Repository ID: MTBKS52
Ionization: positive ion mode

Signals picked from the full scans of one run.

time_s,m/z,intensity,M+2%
955,528.561,1.8e1,-
956,536.524,4.4e1,-
956,512.522,3.4e1,-
956,680.705,1.9e1,-
956,584.605,1.9e1,-
956,927.231,1.6e1,-
956,718.725,1.4e1,-
956,676.669,4.4e1,-
956,688.675,2.6e1,-
956,115.965,1.4e1,-
957,520.491,2.5e1,-
957,505.259,2.0e1,-
957,101.012,1.9e1,-
957,544.497,1.5e1,-
957,618.593,5.1e1,-
957,630.603,4.1e1,-
957,603.564,2.7e1,-
957,652.677,2.6e1,-
957,607.608,2.5e1,-
957,575.522,2.4e1,-
957,597.629,2.1e1,-
957,545.473,1.4e1,-
958,552.546,5.9e1,-
958,636.640,4.5e1,-
958,579.569,4.0e1,-
958,644.623,3.0e1,-
958,636.646,6.0e1,-
958,590.567,5.6e1,-
958,243.888,5.2e1,-
958,593.585,4.1e1,-
958,595.599,3.4e1,-
958,628.580,3.4e1,-
958,534.499,3.2e1,-
958,672.644,3.1e1,-
958,655.654,1.5e1,-
959,622.632,5.1e1,-
959,582.599,4.7e1,-
959,604.585,4.7e1,-
959,560.524,3.8e1,-
959,591.579,3.0e1,-
959,556.587,2.5e1,-
959,698.659,1.8e1,-
959,599.546,1.3e1,-
959,554.558,6.1e1,-
959,618.603,5.4e1,-
959,600.558,3.0e1,-
959,712.676,1.6e1,-
959,384.354,1.2e1,-
960,565.553,3.4e1,-
960,496.493,2.7e1,-
960,680.721,2.0e1,-
960,339.343,1.4e1,-
960,538.531,5.5e1,-
960,228.197,4.8e1,-
960,510.508,3.6e1,-
960,663.658,2.2e1,-
960,494.474,2.0e1,-
960,480.446,1.9e1,-
960,149.026,1.2e1,-
960,165.997,1.1e1,-
961,536.526,4.1e1,-
961,275.274,3.8e1,-
961,674.669,2.9e1,-
961,553.556,2.8e1,-
961,649.647,2.6e1,-
961,611.630,2.5e1,-
961,546.507,2.5e1,-
961,389.279,2.2e1,-
961,641.584,2.2e1,-
961,570.495,1.5e1,-
961,310.735,5.4e1,-
961,582.588,5.3e1,-
961,200.168,5.3e1,-
961,311.937,5.2e1,-
961,576.557,5.0e1,-
961,332.298,4.6e1,-
961,642.595,2.4e1,-
961,647.631,2.4e1,-
961,310.084,2.0e1,-
961,183.140,1.7e1,-
961,466.434,1.7e1,-
961,640.671,1.4e1,-
962,578.573,6.4e1,-
962,678.699,4.2e1,-
962,551.533,3.6e1,-
962,406.339,2.6e1,-
962,577.545,2.5e1,-
962,313.133,2.1e1,-
962,493.253,1.7e1,-
962,592.587,6.2e1,-
962,222.152,6.1e1,-
962,604.586,4.7e1,-
962,660.639,3.4e1,-
962,556.572,2.4e1,-
962,506.470,2.1e1,-
962,698.671,1.9e1,-
962,495.465,1.8e1,-
962,695.695,1.1e1,-
963,648.643,4.7e1,-
963,140.996,4.4e1,-
963,644.614,3.7e1,-
963,493.463,1.1e1,-
963,540.554,4.4e1,-
963,602.573,4.2e1,-
963,182.967,3.6e1,-
963,141.000,3.5e1,-
963,569.583,3.1e1,-
963,563.542,2.6e1,-
963,558.504,2.2e1,-
963,245.884,1.7e1,-
964,638.644,4.2e1,-
964,182.198,2.3e1,-
964,171.150,1.4e1,-
965,581.583,3.5e1,-
965,590.569,5.7e1,-
965,550.536,4.9e1,-
965,243.891,4.8e1,-
965,636.639,4.5e1,-
965,136.027,2.9e1,-
965,617.586,2.7e1,-
965,112.518,2.4e1,-
965,498.506,2.4e1,-
965,730.700,1.8e1,-
966,578.565,6.3e1,-
966,593.585,3.8e1,-
966,552.547,5.6e1,-
966,660.643,3.5e1,-
966,100.014,2.0e1,-
967,406.331,2.1e1,-
967,599.532,1.6e1,-
967,568.579,5.4e1,-
967,605.586,3.5e1,-
967,665.656,3.4e1,-
967,633.607,3.0e1,-
967,182.192,2.4e1,-
967,508.282,2.0e1,-
967,559.514,1.9e1,-
967,640.577,1.8e1,-
967,655.594,1.1e1,-
967,138.979,1.1e1,-
968,646.642,5.2e1,-
968,622.620,4.8e1,-
968,560.516,3.5e1,-
968,621.608,3.2e1,-
968,539.533,3.0e1,-
968,676.680,2.9e1,-
968,528.535,2.5e1,-
968,186.979,2.1e1,-
968,171.156,1.3e1,-
968,630.588,4.0e1,-
968,651.671,2.8e1,-
968,223.991,2.3e1,-
968,245.887,1.6e1,-
969,604.587,5.3e1,-
969,618.598,5.0e1,-
969,562.533,4.5e1,-
969,522.502,3.7e1,-
969,523.507,2.4e1,-
969,679.710,1.6e1,-
969,512.529,3.2e1,-
969,595.603,2.8e1,-
969,496.485,2.8e1,-
969,686.665,2.3e1,-
969,251.206,2.1e1,-
969,113.015,2.0e1,-
969,715.681,1.4e1,-
970,184.990,4.5e1,-
970,589.562,2.2e1,-
970,571.492,1.5e1,-
970,564.549,4.8e1,-
970,250.184,4.1e1,-
970,228.200,3.0e1,-
970,537.522,2.8e1,-
970,674.651,2.7e1,-
970,671.640,2.5e1,-
970,498.497,2.4e1,-
970,559.497,2.1e1,-
970,631.607,2.1e1,-
970,535.503,2.0e1,-
971,268.233,5.7e1,-
971,588.549,3.6e1,-
971,680.694,2.2e1,-
971,596.607,4.5e1,-
971,652.669,4.1e1,-
971,581.586,3.0e1,-
971,647.643,2.8e1,-
971,645.584,2.0e1,-
971,100.011,1.2e1,-
972,624.645,4.8e1,-
972,507.283,4.4e1,-
972,548.529,3.6e1,-
972,607.595,3.2e1,-
972,565.545,3.1e1,-
972,480.468,1.2e1,-
972,529.433,1.2e1,-
972,610.623,4.2e1,-
972,644.614,4.2e1,-
972,553.557,3.2e1,-
972,519.458,1.8e1,-
972,112.521,1.6e1,-
972,453.788,1.3e1,-
972,101.508,1.2e1,-
973,630.602,3.4e1,-
973,638.664,3.3e1,-
973,684.641,2.4e1,-
973,615.553,2.1e1,-
973,509.483,2.1e1,-
973,704.714,2.0e1,-
973,112.089,1.8e1,-
973,675.653,1.6e1,-
973,573.512,1.5e1,-
973,494.474,1.5e1,-
973,582.593,5.2e1,-
973,662.662,3.4e1,-
973,574.527,3.0e1,-
973,525.521,2.4e1,-
973,561.512,2.3e1,-
973,702.699,2.3e1,-
973,649.667,2.0e1,-
974,618.607,5.7e1,-
974,552.555,5.0e1,-
974,540.556,3.6e1,-
974,688.665,3.1e1,-
974,435.360,1.1e1,-
974,554.564,5.7e1,-
974,664.674,5.0e1,-
974,243.887,3.9e1,-
974,660.658,3.0e1,-
974,112.518,1.7e1,-
974,665.689,1.4e1,-
974,149.028,1.3e1,-
974,715.185,1.2e1,-
974,493.452,1.1e1,-
975,522.511,3.3e1,-
975,591.572,2.8e1,-
975,528.546,2.1e1,-
975,572.521,2.0e1,-
975,186.983,2.0e1,-
975,496.483,1.8e1,-
975,105.956,1.5e1,-
975,642.215,5.6e1,-
975,550.535,4.8e1,-
975,636.642,4.4e1,-
975,630.188,3.9e1,-
975,676.664,3.4e1,-
975,609.619,3.1e1,-
975,636.151,3.1e1,-
975,575.531,2.8e1,-
975,657.235,2.3e1,-
975,670.648,1.7e1,-
975,157.082,1.1e1,-
976,632.612,5.1e1,-
976,538.539,4.9e1,-
976,602.567,3.9e1,-
976,690.690,3.1e1,-
976,589.548,3.0e1,-
976,508.479,2.3e1,-
976,611.618,2.3e1,-
976,742.728,1.3e1,-
976,645.193,1.1e1,-
976,443.341,1.1e1,-
976,565.556,2.0e1,-
976,615.537,1.8e1,-
976,170.096,1.6e1,-
977,600.553,2.5e1,-
977,656.611,2.0e1,-
977,223.988,1.9e1,-
977,113.018,1.5e1,-
977,533.491,1.3e1,-
977,618.596,4.2e1,-
977,563.535,2.9e1,-
977,609.608,2.6e1,-
977,555.586,2.1e1,-
977,141.986,2.0e1,-
977,691.700,1.8e1,-
977,245.883,1.4e1,-
978,646.624,4.0e1,-
978,146.984,3.9e1,-
978,619.593,3.9e1,-
978,579.566,2.7e1,-
978,406.330,2.4e1,-
978,519.470,1.7e1,-
978,466.443,1.1e1,-
978,658.614,3.1e1,-
978,141.001,2.1e1,-
978,657.615,1.3e1,-
979,608.613,6.4e1,-
979,564.556,4.3e1,-
979,634.634,4.3e1,-
979,524.519,4.0e1,-
979,548.520,3.6e1,-
979,588.553,3.6e1,-
979,575.529,2.2e1,-
979,648.651,4.5e1,-
979,607.602,3.7e1,-
979,496.481,2.4e1,-
979,730.731,1.8e1,-
980,664.662,3.6e1,-
980,631.590,2.8e1,-
980,250.180,1.9e1,-
980,453.797,1.3e1,-
980,228.208,1.3e1,-
980,716.696,1.8e1,-
980,497.480,1.5e1,-
980,517.439,1.4e1,-
981,552.543,5.0e1,-
981,622.625,5.0e1,-
981,568.585,4.7e1,-
981,596.615,4.7e1,-
981,143.962,3.3e1,-
981,678.684,3.2e1,-
981,535.488,3.0e1,-
981,273.174,2.4e1,-
981,604.578,5.4e1,-
981,539.524,2.9e1,-
981,587.517,2.1e1,-
981,149.024,1.4e1,-
981,493.447,1.4e1,-
982,550.540,4.8e1,-
982,624.633,4.1e1,-
982,184.990,3.5e1,-
982,496.491,2.2e1,-
982,700.656,2.2e1,-
982,592.580,6.3e1,-
982,582.596,4.9e1,-
982,618.594,4.5e1,-
982,610.624,3.9e1,-
982,136.023,3.1e1,-
982,617.587,1.7e1,-
982,673.648,1.4e1,-
982,113.016,1.2e1,-
982,503.436,1.2e1,-
983,632.613,3.6e1,-
983,688.673,2.6e1,-
983,563.524,2.5e1,-
983,684.655,2.3e1,-
983,170.099,1.8e1,-
983,543.467,1.2e1,-
983,509.478,1.8e1,-
984,592.585,6.2e1,-
984,595.595,3.6e1,-
984,273.171,3.1e1,-
984,656.624,2.2e1,-
984,654.613,2.0e1,-
984,536.516,4.4e1,-
984,610.613,3.9e1,-
984,662.653,3.6e1,-
984,229.144,1.7e1,-
984,703.695,1.4e1,-
985,338.343,5.4e1,-
985,634.628,4.8e1,-
985,721.378,3.0e1,-
985,672.646,2.2e1,-
985,572.519,2.1e1,-
985,730.707,1.7e1,-
985,141.960,1.7e1,-
985,564.549,5.0e1,-
985,644.603,3.5e1,-
985,182.191,2.7e1,-
985,678.685,2.6e1,-
985,637.638,2.6e1,-
985,182.971,2.2e1,-
985,519.475,1.7e1,-
985,732.719,1.2e1,-
985,697.650,1.2e1,-
985,715.208,1.2e1,-
986,636.653,4.6e1,-
986,565.546,3.6e1,-
986,591.570,2.8e1,-
986,139.986,2.7e1,-
986,579.559,2.4e1,-
986,555.574,1.9e1,-
986,528.555,1.8e1,-
986,111.520,1.8e1,-
986,566.562,5.8e1,-
986,620.612,5.0e1,-
986,561.515,1.7e1,-
986,645.622,1.4e1,-
987,632.605,4.6e1,-
987,102.129,3.9e1,-
987,538.541,3.7e1,-
987,630.601,3.4e1,-
987,523.496,1.8e1,-
987,559.490,1.4e1,-
987,479.431,1.1e1,-
987,588.542,3.6e1,-
987,498.506,2.0e1,-
987,310.314,1.3e1,-
988,646.633,4.1e1,-
988,522.508,2.9e1,-
988,690.703,2.8e1,-
988,453.786,1.4e1,-
988,612.187,4.8e1,-
988,596.604,3.7e1,-
988,217.107,1.9e1,-
989,664.671,2.9e1,-
989,624.656,2.7e1,-
989,523.505,2.4e1,-
989,545.479,2.4e1,-
989,661.665,2.3e1,-
